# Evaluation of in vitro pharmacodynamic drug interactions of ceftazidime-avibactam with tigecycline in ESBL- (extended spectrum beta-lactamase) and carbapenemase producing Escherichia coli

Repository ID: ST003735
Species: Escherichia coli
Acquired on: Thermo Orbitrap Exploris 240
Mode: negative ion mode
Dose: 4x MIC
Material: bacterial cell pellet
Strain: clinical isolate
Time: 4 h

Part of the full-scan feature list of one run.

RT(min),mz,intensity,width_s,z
14.61,61.0182,1.9e6,2,-
14.61,78.9591,4.3e5,6,-
14.61,463.9992,9.7e4,9,-
14.62,482.9614,2.1e5,11,-
14.66,146.9661,6.9e5,3,-
14.68,150.1151,2.1e5,8,-
14.68,154.9475,1.6e5,26,-
14.68,236.0961,1.0e5,9,-
14.70,61.0181,1.9e6,3,-
14.70,172.9580,6.8e5,26,-
14.70,325.0838,2.2e5,8,1
14.70,160.0825,7.5e4,13,-
14.71,145.0984,1.3e6,9,1
14.71,146.9661,8.6e5,7,-
14.71,233.1215,3.5e5,10,-
14.71,209.0771,1.1e5,10,-
14.71,227.1014,1.0e5,11,-
14.72,61.0181,2.0e6,4,-
14.72,249.0954,1.1e5,10,-
14.72,346.0271,7.5e4,26,-
14.74,314.9305,8.4e4,42,-
14.80,61.0182,1.9e6,2,-
14.80,83.0251,4.7e5,8,-
14.80,278.0006,2.1e5,61,-
14.82,289.0100,2.0e5,7,2
14.82,630.1035,7.8e4,5,2
14.83,133.0144,1.8e6,11,-
14.83,579.0269,1.2e6,6,1
14.83,402.9954,3.4e5,7,1
14.83,601.0089,1.9e5,6,1
14.83,300.0010,1.3e5,6,-
14.83,616.9827,9.2e4,6,1
14.83,622.9908,8.4e4,6,1
14.83,113.0245,7.5e4,8,-
14.84,61.0181,1.9e6,2,-
14.84,638.9646,9.4e4,7,1
14.87,61.0181,1.9e6,2,-
14.88,141.0171,1.9e6,6,-
14.91,146.9661,6.6e5,9,-
14.91,156.9910,3.4e5,8,-
14.92,61.0181,2.0e6,4,-
14.92,141.0170,1.9e6,19,-
14.95,61.0181,1.9e6,2,-
14.96,355.9784,9.1e4,25,-
14.99,250.9816,3.6e5,31,1
14.99,232.9248,2.0e5,27,-
15.00,155.0019,7.3e5,36,-
15.00,313.9311,2.7e5,18,-
15.00,286.9120,2.7e5,36,-
15.00,288.9090,1.3e5,19,-
15.00,66.2412,8.5e4,3,-
15.01,61.0181,2.0e6,6,-
15.01,66.1855,2.6e5,3,-
15.01,247.9900,8.7e4,9,-
15.01,209.9343,7.6e4,12,-
15.02,208.9347,7.6e5,38,-
15.02,83.0251,5.4e5,13,-
15.02,65.0146,2.3e5,12,-
15.03,133.0143,1.9e6,7,-
15.03,210.9317,3.1e5,22,-
15.05,222.9681,7.6e4,10,-
15.06,763.6960,1.1e5,6,2
15.07,66.1855,6.0e5,4,-
15.08,155.0019,8.5e5,11,-
15.08,73.0295,5.2e5,4,-
15.09,112.9374,4.0e5,4,-
15.09,66.2412,3.7e5,4,-
15.09,179.0383,2.0e5,53,-
15.09,647.6138,1.0e5,11,2
15.10,306.0766,4.2e5,12,1
15.10,133.9918,1.3e5,20,-
15.10,626.6340,1.3e5,13,-
15.12,134.8947,6.8e5,12,-
15.12,73.0295,5.1e5,10,-
15.13,166.9752,1.0e5,7,-
15.13,644.6506,8.5e4,9,2
15.14,191.0198,1.4e6,8,1
15.14,66.1855,1.3e6,6,-
15.14,614.6407,1.0e6,9,2
15.14,184.9858,7.7e5,8,1
15.14,617.6450,6.3e5,12,2
15.14,625.6318,6.0e5,12,2
15.14,66.2412,5.9e5,5,-
15.14,83.0251,5.3e5,10,-
15.14,636.6227,2.9e5,14,2
15.14,136.8918,2.0e5,16,-
15.14,226.9419,1.7e5,5,-
15.14,66.2969,1.6e5,6,-
15.14,645.6254,1.3e5,4,2
15.14,78.9591,1.2e5,7,-
15.14,633.6187,1.1e5,13,2
15.14,244.9524,1.1e5,5,-
15.14,111.0088,9.0e4,6,-
15.15,155.0019,7.5e5,6,-
15.15,236.9880,2.6e5,8,-
15.15,644.6094,1.3e5,12,2
15.15,655.6006,8.2e4,11,-
15.15,135.8949,7.7e4,14,-
15.16,205.0354,5.0e5,10,1
15.16,158.9392,1.4e5,21,-
15.16,655.6421,9.5e4,8,2
15.17,133.0143,2.1e6,5,-
15.17,628.6358,2.6e5,12,2
15.17,384.1165,8.1e4,6,-
15.18,134.8949,5.7e5,2,-
15.18,129.0194,3.5e5,7,1
15.18,121.0296,1.5e5,152,-
15.18,173.0092,1.5e5,6,-
15.19,85.0295,1.8e5,8,-
15.20,844.7223,2.9e5,8,2
15.22,116.9286,4.8e5,20,-
15.23,845.7252,8.4e4,8,-
15.25,141.0170,1.9e6,9,-
15.25,83.0251,6.7e5,5,-
15.25,106.0411,5.0e5,2,-
15.25,65.0145,3.3e5,12,1
15.25,763.6963,7.5e4,4,2
15.26,61.0181,2.0e6,21,-
15.28,65.0146,2.3e5,4,-
15.32,155.0019,7.4e5,4,-
15.32,146.9661,4.8e5,8,-
15.37,116.9286,4.6e5,4,-
15.37,604.6417,1.2e5,8,2
15.38,83.0251,5.1e5,14,-
15.40,141.0171,1.7e6,4,-
15.42,73.0295,4.6e5,13,-
15.44,603.6608,8.3e4,9,2
15.45,238.8702,1.6e5,13,-
15.46,438.5844,1.5e5,8,-
15.46,156.8950,1.1e5,14,-
15.48,240.8708,2.4e5,15,-
15.48,160.8928,1.1e5,14,-
15.48,236.8705,9.8e4,14,-
15.48,314.9305,9.5e4,34,-
15.48,273.8831,8.1e4,36,-
15.49,313.9311,3.2e5,34,-
15.49,162.8936,1.7e5,14,-
15.49,237.8713,1.6e5,14,-
15.49,234.8722,1.5e5,15,-
15.49,159.8940,1.1e5,6,-
15.49,242.8728,9.5e4,13,-
15.49,239.8716,8.9e4,14,-
15.50,61.0182,1.9e6,3,-
15.50,65.0145,2.1e5,17,-
15.53,179.0382,1.8e5,20,-
15.56,61.0182,1.9e6,2,-
15.57,116.9286,4.6e5,19,-
15.58,61.0181,1.9e6,6,-
15.59,146.9662,3.0e5,5,-
15.60,481.9774,2.0e5,13,1
15.61,133.0143,9.7e5,5,-
15.61,382.5509,2.9e5,40,1
15.61,65.0145,1.9e5,4,-
15.63,141.0170,1.8e6,11,-
15.64,73.0295,4.7e5,18,-
15.73,61.0181,1.9e6,10,-
15.73,432.5588,4.1e5,22,2
15.73,355.9783,9.7e4,34,-
15.75,524.6264,4.1e5,6,2
15.75,179.0383,1.8e5,20,-
15.78,65.0146,1.8e5,6,-
15.79,133.0143,1.5e6,11,-
15.79,73.0295,4.5e5,4,-
15.79,156.9910,3.6e5,47,-
15.81,165.0194,3.9e5,62,-
15.82,191.0199,2.4e5,7,1
15.82,220.9711,2.1e5,39,-
15.82,205.0354,2.0e5,6,1
15.83,133.0143,1.6e6,4,-
15.83,668.1647,6.2e5,6,3
15.83,306.0766,2.1e5,10,1
15.84,222.9681,9.5e4,19,-
15.84,722.1825,8.1e4,6,3
15.85,65.0145,2.5e5,6,-
15.86,155.0019,8.1e5,43,-
15.86,73.0295,4.5e5,24,-
15.86,247.9900,8.4e4,83,-
15.88,61.0181,2.0e6,9,-
15.89,657.8333,1.1e5,6,3
15.91,141.0170,1.8e6,6,-
15.93,278.0006,2.7e5,123,-
15.95,83.0251,5.2e5,32,-
15.99,61.0181,1.8e6,4,-
16.01,61.0181,1.9e6,10,-
16.01,521.9834,1.3e5,15,1
16.01,355.9784,1.2e5,125,-
16.03,106.0411,1.9e5,2,-
16.04,141.0170,1.8e6,12,-
16.09,179.0383,1.5e5,7,-
16.11,61.0181,1.9e6,6,-
16.12,116.9286,4.7e5,17,-
16.12,156.9910,3.2e5,6,-
16.13,83.0251,5.0e5,6,-
16.14,89.0245,4.2e5,144,-
16.16,250.9817,5.6e5,144,-
16.16,165.0195,4.4e5,47,1
16.16,252.9787,2.3e5,77,-
16.16,328.9591,1.0e5,124,-
16.17,719.4992,1.4e5,7,3
16.18,210.9317,4.0e5,175,-
16.20,208.9347,9.9e5,197,-
16.21,83.0251,6.9e5,5,-
16.22,65.0146,3.9e5,21,-
16.22,106.0411,3.9e5,2,-
16.22,235.9537,2.5e5,196,-
16.22,68.0142,1.5e5,137,-
16.24,61.0181,1.8e6,3,-
16.24,338.9891,1.3e5,12,-
16.27,61.0182,1.9e6,3,-
16.29,61.0181,1.9e6,5,-
16.29,133.0144,1.6e6,16,-
16.29,65.0146,2.3e5,10,-
16.31,61.0182,1.8e6,3,-
16.31,179.0383,1.8e5,32,-
16.32,116.9286,6.1e5,14,-
16.33,83.0251,5.1e5,8,-
16.33,364.8897,8.0e4,120,-
16.35,61.0182,1.8e6,3,-
16.35,535.0846,2.6e5,20,2
16.36,209.9343,1.1e5,151,-
16.37,61.0181,2.0e6,3,-
16.37,155.0019,8.8e5,20,-
16.40,286.9121,4.8e5,133,-
16.40,288.9091,2.1e5,125,-
16.41,83.0251,5.8e5,4,-
16.41,156.9910,2.9e5,3,-
16.42,116.9286,6.4e5,4,-
16.42,106.0412,3.5e5,5,-
16.42,65.0146,3.0e5,7,-
16.43,61.0181,1.9e6,5,-
16.43,155.0019,8.3e5,3,-
16.43,172.9580,8.3e5,37,-
16.46,156.9910,2.8e5,3,-
16.47,61.0183,1.8e6,2,-
16.47,83.0251,5.4e5,4,-
16.51,61.0181,1.9e6,7,-
16.51,156.9910,2.9e5,4,-
16.52,83.0251,5.7e5,4,-
16.53,313.9311,4.2e5,144,-
16.53,273.8832,1.5e5,86,-
16.54,65.0146,2.7e5,3,-
16.58,61.0182,1.8e6,4,-
16.58,65.0146,2.7e5,7,-
16.60,133.0144,1.3e6,10,-
16.60,116.9287,7.3e5,9,-
16.60,314.9306,1.6e5,127,-
16.61,155.0019,9.5e5,10,-
16.63,272.8833,6.8e5,104,-
16.63,83.0251,5.3e5,7,-
16.64,350.8610,1.1e5,80,-
16.66,116.9287,7.4e5,6,-
16.71,133.0144,1.1e6,11,-
16.73,61.0182,1.8e6,6,-
16.73,65.0146,2.9e5,6,-
16.75,155.0019,9.2e5,8,-
16.76,119.0171,2.4e5,100,-
16.77,61.0181,1.9e6,4,-
16.79,61.0181,1.9e6,3,-
16.80,141.0171,1.4e6,33,-
16.80,116.9287,7.2e5,13,-
16.81,179.0383,1.6e5,7,-
16.83,155.0019,9.2e5,5,-
16.84,61.0181,1.9e6,9,-
16.86,61.0181,1.9e6,2,-
16.89,155.0019,9.1e5,14,-
16.89,83.0251,7.6e5,14,-
16.89,106.0412,6.0e5,6,-
16.89,65.0146,3.9e5,8,-
16.89,179.0383,1.7e5,21,-
16.90,133.0144,9.9e5,9,-
16.94,156.9910,2.9e5,13,-
16.95,61.0182,1.8e6,4,-
16.97,73.0295,4.8e5,30,-
16.99,83.0251,6.7e5,3,-
17.02,65.0146,4.6e5,8,-
17.02,75.0088,9.5e4,231,-
17.03,61.0182,1.9e6,3,-
17.05,116.9286,6.1e5,13,-
17.06,61.0181,1.9e6,6,-
17.07,65.0146,2.7e5,4,-
17.12,133.0144,8.7e5,4,-
17.14,121.0296,1.1e5,39,1
17.15,61.0181,1.9e6,4,-
17.17,61.0181,1.8e6,2,-
17.18,61.0182,1.8e6,2,-
17.19,133.0144,8.4e5,20,-
17.21,156.9910,3.0e5,18,-
17.25,141.0170,1.4e6,8,-
17.25,73.0295,4.5e5,11,-
17.27,179.0383,1.6e5,7,-
17.29,65.0146,4.1e5,14,-
17.30,61.0181,1.8e6,4,-
17.30,154.9475,2.3e5,134,-
17.32,172.9581,1.1e6,55,-
17.34,61.0181,1.8e6,8,-
17.40,61.0181,1.8e6,4,-
17.40,89.0245,4.2e5,32,-
17.42,61.0181,1.9e6,7,-
17.43,106.0412,5.0e5,4,-
17.43,65.0146,3.9e5,8,-
17.46,141.0171,1.4e6,38,-
17.46,155.0019,9.6e5,31,-
17.49,133.0144,7.2e5,10,-
17.53,83.0252,7.0e5,2,-
17.53,156.9910,2.8e5,7,-
17.53,121.0300,8.6e4,7,-
17.54,187.0100,7.6e4,49,-
17.56,116.9287,5.2e5,8,-
17.57,61.0182,1.8e6,4,-
17.59,173.9577,1.1e5,114,-
17.61,61.0181,1.9e6,11,-
17.61,172.9581,1.1e6,46,-
17.61,65.0146,3.8e5,11,-
17.61,203.0232,1.3e5,53,-
17.63,83.0251,7.3e5,10,-
17.63,106.0412,5.8e5,3,-
17.65,166.9839,2.4e5,173,-
17.65,174.9549,7.7e4,98,-
17.66,133.0144,6.6e5,4,-
17.67,155.0019,9.5e5,33,-
17.67,73.0295,4.7e5,19,-
17.68,179.0383,1.9e5,29,-
17.69,283.0285,7.6e4,52,-
17.71,116.9287,5.2e5,12,-
17.71,232.9248,3.5e5,131,-
17.72,156.9910,2.7e5,6,-
17.72,391.9089,8.7e4,138,-
17.73,201.0256,9.7e5,59,1
17.76,61.0182,1.8e6,4,-
17.76,202.0264,1.1e5,53,1
17.80,156.9910,2.7e5,14,-
17.80,116.9726,8.1e4,157,-
17.81,146.9661,2.5e5,32,-
17.82,179.0383,1.6e5,4,-
17.84,83.0251,6.3e5,7,-
17.84,65.0146,3.0e5,4,-
17.86,116.9287,4.8e5,6,-
17.87,146.9661,3.2e5,4,-
17.88,83.0251,6.6e5,4,-
17.88,65.0146,3.7e5,3,-
17.90,61.0181,1.9e6,5,-
17.90,179.0383,1.7e5,9,-
17.93,146.9661,3.4e5,3,-
18.00,83.0251,8.8e5,14,-
18.01,146.9661,4.2e5,6,-
18.01,156.9910,2.2e5,8,-
18.02,73.0295,4.8e5,7,-
18.03,116.9286,5.0e5,4,-
18.08,146.9661,4.3e5,4,-
18.09,61.0181,1.8e6,4,-
18.09,119.0171,2.4e5,24,-
18.10,106.0411,9.9e5,6,-
18.14,61.0181,2.0e6,10,-
18.15,116.9287,5.8e5,8,-
18.16,83.0251,8.6e5,6,-
18.16,145.0522,9.7e4,10,-
18.17,157.0522,8.3e4,24,-
18.18,61.0182,1.9e6,4,-
18.20,61.0181,1.9e6,2,-
18.22,61.0182,1.9e6,4,-
18.22,146.9661,3.7e5,5,-
18.24,61.0181,2.0e6,4,-
18.26,116.9287,6.2e5,4,-
18.28,132.8680,2.0e5,13,-
18.28,156.9910,1.9e5,44,-
18.30,167.8369,2.9e5,11,-
18.32,146.9661,3.4e5,27,-
18.34,83.0251,1.1e6,8,-
18.34,109.0408,3.3e5,10,-
18.34,145.0521,2.1e5,4,-
18.35,73.0295,5.6e5,18,-
18.39,167.8369,3.3e5,5,-
18.40,73.0295,5.6e5,2,-
18.41,116.9286,7.2e5,4,-
18.43,155.0019,9.5e5,19,-
18.44,134.0361,9.4e4,8,-
18.44,107.0252,8.4e4,7,-
18.45,130.0412,1.2e5,7,-
18.46,171.8319,1.4e5,24,-
18.49,169.8338,3.5e5,19,-
18.50,61.0182,2.0e6,3,-
18.51,107.0364,2.8e5,7,-
18.51,145.0521,2.1e5,7,-
18.51,132.0568,2.0e5,7,-
18.51,186.0787,1.4e5,6,1
18.51,131.0364,9.4e4,8,-
18.52,141.0170,7.4e5,8,-
18.53,60.0173,9.5e4,3,-
18.57,83.0251,1.3e6,9,-
18.57,65.0146,9.6e5,28,-
18.59,68.0142,5.0e5,4,-
18.59,122.0361,1.2e5,4,-
18.59,175.0627,1.1e5,4,-
18.59,66.0098,9.9e4,4,-
18.59,107.0252,8.8e4,5,-
18.60,61.0182,1.9e6,4,-
18.61,83.0251,1.3e6,2,-
18.61,107.0364,3.4e5,7,-
18.61,124.0518,2.5e5,6,-
18.61,145.0521,2.4e5,5,1
